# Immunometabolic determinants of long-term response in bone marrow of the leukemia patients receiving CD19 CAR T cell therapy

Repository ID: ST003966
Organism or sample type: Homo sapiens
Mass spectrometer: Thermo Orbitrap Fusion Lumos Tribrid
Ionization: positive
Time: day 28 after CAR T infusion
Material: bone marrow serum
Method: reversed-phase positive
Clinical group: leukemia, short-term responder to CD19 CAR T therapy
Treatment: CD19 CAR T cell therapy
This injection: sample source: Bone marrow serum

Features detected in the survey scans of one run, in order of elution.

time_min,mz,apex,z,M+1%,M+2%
10.24,791.560,2.1e6,2,97,-
10.24,814.075,1.3e6,-,-,-
10.24,101.012,1.1e6,-,-,-
10.24,593.428,1.1e6,-,-,-
10.24,284.911,9.9e5,-,-,-
10.24,603.917,8.2e5,-,-,-
10.24,419.749,7.8e5,-,-,-
10.25,124.087,1.9e6,-,-,-
10.25,108.517,1.4e6,-,-,-
10.26,506.380,3.4e6,2,45,-
10.26,848.630,3.0e6,1,61,-
10.26,769.548,2.8e6,2,75,-
10.26,497.866,1.0e6,-,-,-
10.26,401.264,9.7e5,-,-,-
10.26,504.307,9.5e5,-,-,-
10.26,597.092,9.0e5,3,99,-
10.27,757.557,5.4e6,-,-,-
10.27,1277.902,2.1e6,1,66,-
10.27,994.725,1.9e6,1,65,-
10.27,240.100,1.3e6,-,-,-
10.27,560.800,1.3e6,2,90,-
10.27,1063.670,1.3e6,-,-,-
10.27,1069.636,1.2e6,-,-,-
10.27,290.630,1.2e6,-,-,-
10.27,699.481,1.2e6,-,-,-
10.27,341.094,9.9e5,-,-,-
10.27,337.274,9.3e5,-,-,-
10.27,339.596,8.0e5,-,-,-
10.28,674.487,5.0e6,2,76,-
10.28,704.578,4.9e6,1,27,-
10.28,355.284,4.5e6,-,-,-
10.28,1068.132,3.0e6,2,139,-
10.28,729.591,2.6e6,-,-,-
10.28,395.277,2.3e6,-,-,-
10.28,340.095,1.9e6,-,-,-
10.28,927.581,1.6e6,2,132,-
10.28,1061.654,1.4e6,-,-,-
10.28,1001.654,1.0e6,-,-,-
10.28,665.974,9.7e5,-,-,-
10.28,338.165,9.5e5,-,-,-
